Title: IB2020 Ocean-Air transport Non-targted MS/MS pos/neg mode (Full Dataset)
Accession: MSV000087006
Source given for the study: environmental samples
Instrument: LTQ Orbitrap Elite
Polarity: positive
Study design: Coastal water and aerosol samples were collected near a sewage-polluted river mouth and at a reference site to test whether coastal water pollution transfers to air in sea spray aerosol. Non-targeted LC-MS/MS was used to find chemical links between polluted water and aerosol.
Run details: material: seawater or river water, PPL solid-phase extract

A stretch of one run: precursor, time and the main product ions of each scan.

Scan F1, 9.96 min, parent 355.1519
strong (>30%): 355.150
medium (5-30%): 142.938
weak (<5%): 71.085 95.084 160.948 175.014 229.061 275.195 301.152

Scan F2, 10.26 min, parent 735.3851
strong (>30%): 735.382
medium (5-30%): 111.041 127.036 155.067 171.062 199.093 215.088 271.150 287.145 303.140
weak (<5%): 183.098 184.072 185.077 188.065 201.072 216.096 217.067 218.075 232.090 243.118 259.112 331.169

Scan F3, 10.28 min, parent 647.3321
strong (>30%): 647.330
medium (5-30%): 111.041 127.036 171.062 188.064 199.093 215.088
weak (<5%): 83.009 139.072 141.051 155.067 201.072 217.067 218.076 243.118 245.134 393.179 426.191 451.202 542.260 543.265 544.266

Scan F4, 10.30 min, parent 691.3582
strong (>30%): 127.036 155.067 171.062 199.093 215.088 232.090 243.119 259.113
medium (5-30%): 111.041 139.072 141.051 183.097 184.072 188.064 216.095 227.124 244.123 245.098 261.091 262.100 287.143 586.287

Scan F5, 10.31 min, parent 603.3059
strong (>30%): 603.305
medium (5-30%): 127.036 155.067 171.061 426.192 498.234 499.240
weak (<5%): 83.010 111.041 144.038 157.047 199.093 201.108 365.147 366.153 393.181 394.186 407.180 427.196 500.245

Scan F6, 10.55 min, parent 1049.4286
strong (>30%): 631.325 921.516
medium (5-30%): 142.045 184.072 285.239 313.174 347.091 399.174 405.130 469.274 693.293 756.985 759.456 820.252 1044.218
weak (<5%): 84.121 103.130 465.835 466.471 516.774 531.259 973.751

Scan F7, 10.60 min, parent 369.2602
strong (>30%): 369.259
weak (<5%): 324.326

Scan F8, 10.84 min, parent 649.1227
strong (>30%): 279.987 372.037
medium (5-30%): 269.008 303.003 354.026 358.034 395.053
weak (<5%): 183.979 234.989 250.998 252.005 261.976 270.016 274.012 275.022 278.979 283.014 292.024 298.014 326.030 336.017 414.083

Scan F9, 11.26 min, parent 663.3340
strong (>30%): 663.332
medium (5-30%): 495.263 551.325
weak (<5%): 55.904 106.892 112.009 112.857 119.882 217.085 268.840 292.703 303.222 350.372 353.366 439.201 451.693 543.383 579.540 587.687 607.381 614.883 633.640

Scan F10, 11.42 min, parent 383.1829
strong (>30%): 383.182
medium (5-30%): 142.938
weak (<5%): 160.948 303.226

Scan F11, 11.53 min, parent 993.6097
strong (>30%): 993.604
medium (5-30%): 313.236 481.274 535.323 681.366
weak (<5%): 141.852 162.898 286.122 348.283 426.517 440.371 611.911 721.866 735.413

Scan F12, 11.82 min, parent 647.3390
strong (>30%): 647.337
weak (<5%): 527.389 528.393 567.383

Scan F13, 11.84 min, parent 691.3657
strong (>30%): 691.363
weak (<5%): 349.176 367.187 571.415 572.419

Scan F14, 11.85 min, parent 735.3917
strong (>30%): 735.389
weak (<5%): 615.441 616.447

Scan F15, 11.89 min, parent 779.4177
strong (>30%): 779.414
medium (5-30%): 367.186
weak (<5%): 67.012 75.981 130.033 130.042 149.993 176.067 281.912 294.695 325.191 437.097 514.323 555.059 563.872 563.962 659.462 711.362 711.846

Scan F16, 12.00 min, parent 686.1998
strong (>30%): 91.057 167.054 239.094 357.066 359.026 360.027 361.024
medium (5-30%): 114.072 149.044 221.083 223.063 225.041 226.041 227.040 240.095 241.091 285.008 299.060 301.058 355.067 356.068 431.083

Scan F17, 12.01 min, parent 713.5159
strong (>30%): 385.178 713.510
medium (5-30%): 120.965 123.067 141.936 149.023 164.008 216.987 245.054 330.819 349.176 350.179 350.764 351.172 377.148 386.178 387.174 550.486 572.466 655.466 668.486 697.083

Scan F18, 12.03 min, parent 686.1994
strong (>30%): 91.057 167.054 225.041 239.093 357.066 359.027 360.027 361.025
medium (5-30%): 149.044 221.082 223.062 240.094 241.091 285.007 287.004 299.060 300.059 301.057 355.068 356.067 375.077 431.082

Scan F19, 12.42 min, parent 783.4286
strong (>30%): 555.218 783.425
medium (5-30%): 270.985 273.179 556.221
weak (<5%): 230.991 288.996 307.222 329.026 453.280

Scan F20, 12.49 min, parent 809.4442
strong (>30%): 555.218 581.233 809.441
medium (5-30%): 270.984 273.178 299.194 329.026 556.220 582.239
weak (<5%): 230.992 288.995 333.239 453.278 479.293

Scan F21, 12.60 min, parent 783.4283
strong (>30%): 555.218 783.425
medium (5-30%): 270.984 273.179 329.026 556.221
weak (<5%): 274.181 288.995 307.223 453.279

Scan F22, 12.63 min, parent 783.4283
strong (>30%): 555.217 783.425
medium (5-30%): 270.984 273.178 329.026 556.221
weak (<5%): 230.992 288.995 307.223 453.278

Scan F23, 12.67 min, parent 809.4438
strong (>30%): 555.217 581.233 809.440
medium (5-30%): 270.985 273.179 299.194 329.024
weak (<5%): 116.848 141.152 163.109 169.135 285.241 288.994 329.214 380.241 391.819 524.109 529.358 553.203 556.216 582.230 642.349

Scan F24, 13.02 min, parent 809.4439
strong (>30%): 555.217 581.232 809.439
medium (5-30%): 270.984 273.178 299.193 329.027 751.511
weak (<5%): 58.964 85.055 100.040 108.943 116.093 123.874 131.904 202.019 292.926 299.828 304.961 555.290 559.469

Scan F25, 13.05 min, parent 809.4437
strong (>30%): 555.218 581.233 809.440
medium (5-30%): 270.984 273.180 299.193 329.026 469.275 556.219 751.529
weak (<5%): 277.802 288.994 296.806 308.004 333.235 399.667 459.190 497.302 523.322 582.229 674.529 693.182

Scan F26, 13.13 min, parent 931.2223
strong (>30%): 931.216
weak (<5%): 94.007 140.884 149.996 157.114 171.184 174.137 181.224 182.850 197.839 248.818 280.138 431.054 542.917 629.299 778.031 900.035

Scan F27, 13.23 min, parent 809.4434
strong (>30%): 555.217 581.233 809.439
medium (5-30%): 270.984 273.179 299.194 329.025
weak (<5%): 55.056 68.950 76.104 82.998 100.127 213.130 216.085 278.893 289.769 310.957 411.323 534.264 557.615 582.230 629.531

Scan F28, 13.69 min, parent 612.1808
strong (>30%): 91.057 239.094 299.060 355.068 356.069 357.066
medium (5-30%): 149.044 167.054 221.083 240.094 241.090 285.008 286.008 287.008 300.060 301.058 303.019 305.017 373.078 375.076 417.032 420.991

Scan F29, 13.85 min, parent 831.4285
strong (>30%): 555.217 603.217 831.424
medium (5-30%): 270.985 273.177 321.177 329.027
weak (<5%): 62.915 82.978 110.892 142.042 194.873 263.279 282.128 301.131 477.774 615.697 792.876 810.725

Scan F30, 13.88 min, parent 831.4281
strong (>30%): 555.217 603.217 831.423
medium (5-30%): 270.984 273.179 321.179 329.027
weak (<5%): 71.098 87.983 117.153 148.077 347.401 384.071 410.332 555.140 635.385 814.589

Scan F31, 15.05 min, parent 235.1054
strong (>30%): 151.038 235.105
medium (5-30%): 111.053 217.121
weak (<5%): 102.964 119.085 133.100 147.116 161.132 165.089 171.117 175.075 175.112 175.148 179.106 189.091 189.127 193.085 193.122 207.065 207.101 217.083
